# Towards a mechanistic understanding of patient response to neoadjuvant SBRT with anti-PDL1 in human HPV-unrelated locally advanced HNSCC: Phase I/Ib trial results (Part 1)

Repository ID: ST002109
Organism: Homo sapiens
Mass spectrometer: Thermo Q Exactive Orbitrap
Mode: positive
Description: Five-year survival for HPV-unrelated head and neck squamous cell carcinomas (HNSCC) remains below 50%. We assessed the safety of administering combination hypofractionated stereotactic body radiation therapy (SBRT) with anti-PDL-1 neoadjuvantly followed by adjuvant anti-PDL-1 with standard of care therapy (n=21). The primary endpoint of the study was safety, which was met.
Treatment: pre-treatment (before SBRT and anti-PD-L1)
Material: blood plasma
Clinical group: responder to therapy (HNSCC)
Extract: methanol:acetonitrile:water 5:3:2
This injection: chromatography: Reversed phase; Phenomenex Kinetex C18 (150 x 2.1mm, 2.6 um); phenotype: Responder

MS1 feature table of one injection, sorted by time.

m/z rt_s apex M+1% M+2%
109.102 110 1.3e5 - -
203.066 110 9.1e4 - -
104.071 110 8.4e4 - -
143.081 110 8.1e4 - -
99.045 110 7.6e4 - -
82.066 110 6.8e4 - -
122.060 110 6.1e4 - -
342.264 110 5.9e4 - -
175.071 110 5.4e4 - -
172.133 110 2.3e5 - -
81.521 110 1.6e5 - -
102.536 110 1.3e5 - -
227.154 110 1.3e5 - -
154.990 110 1.2e5 - -
129.055 110 9.9e4 - -
123.049 110 9.3e4 - -
136.076 110 9.2e4 - -
111.056 110 8.7e4 - -
251.185 111 1.8e5 - -
75.056 111 1.2e5 - -
90.527 111 1.1e5 - -
97.992 111 9.4e4 - -
179.091 111 8.6e4 - -
139.050 111 8.5e4 - -
206.081 111 8.2e4 - -
300.217 111 7.7e4 - -
125.096 111 7.2e4 - -
196.126 111 4.5e4 - -
371.326 111 1.4e5 - -
86.061 111 1.1e5 - -
155.107 111 1.0e5 - -
81.071 111 9.3e4 - -
181.072 111 9.2e4 - -
127.050 111 8.6e4 - -
72.045 111 8.2e4 - -
378.240 111 8.2e4 - -
85.068 111 8.0e4 - -
125.986 111 7.7e4 - -
255.232 111 7.3e4 - -
149.071 111 7.1e4 - -
369.025 111 5.9e4 - -
170.081 111 4.9e4 - -
241.104 111 4.8e4 - -
278.154 111 4.8e4 - -
147.056 111 4.6e4 - -
95.044 111 7.5e4 - -
180.044 111 6.5e4 - -
288.004 111 6.1e4 - -
114.559 111 5.8e4 - -
194.117 111 5.3e4 - -
383.983 112 5.4e4 - -
582.207 112 2.3e5 45 44
288.217 112 1.9e5 - -
146.060 112 1.8e5 - -
116.107 112 1.5e5 - -
355.069 112 1.5e5 - -
312.216 112 1.4e5 - -
125.071 112 1.3e5 - -
166.086 112 1.3e5 - -
302.232 112 1.2e5 - -
90.092 112 1.2e5 - -
80.050 112 1.2e5 - -
128.107 112 1.1e5 - -
480.157 112 1.1e5 - -
199.180 112 9.9e4 - -
208.039 112 9.4e4 - -
215.128 112 9.3e4 - -
198.149 112 9.2e4 - -
167.998 112 8.8e4 - -
186.222 112 8.8e4 - -
537.148 112 8.4e4 - -
362.217 112 7.1e4 - -
182.985 112 7.1e4 - -
169.122 112 7.0e4 - -
287.149 112 6.9e4 - -
111.092 112 6.5e4 - -
281.051 112 6.5e4 - -
131.053 112 6.4e4 - -
165.091 112 5.8e4 - -
137.096 112 5.8e4 - -
372.022 112 5.7e4 - -
145.122 112 5.7e4 - -
160.080 112 5.6e4 - -
139.988 112 5.5e4 - -
216.159 112 5.5e4 - -
334.186 112 5.0e4 - -
124.076 112 4.9e4 - -
211.133 112 4.2e4 - -
160.097 112 4.0e4 - -
190.071 112 2.4e5 - -
389.111 112 1.7e5 - -
342.015 112 1.6e5 - -
378.041 112 1.5e5 - -
482.324 112 1.3e5 - -
508.188 112 1.3e5 35 -
164.067 112 1.2e5 - -
332.206 112 1.2e5 - -
337.014 112 1.2e5 - -
127.112 112 1.1e5 - -
112.018 112 1.1e5 - -
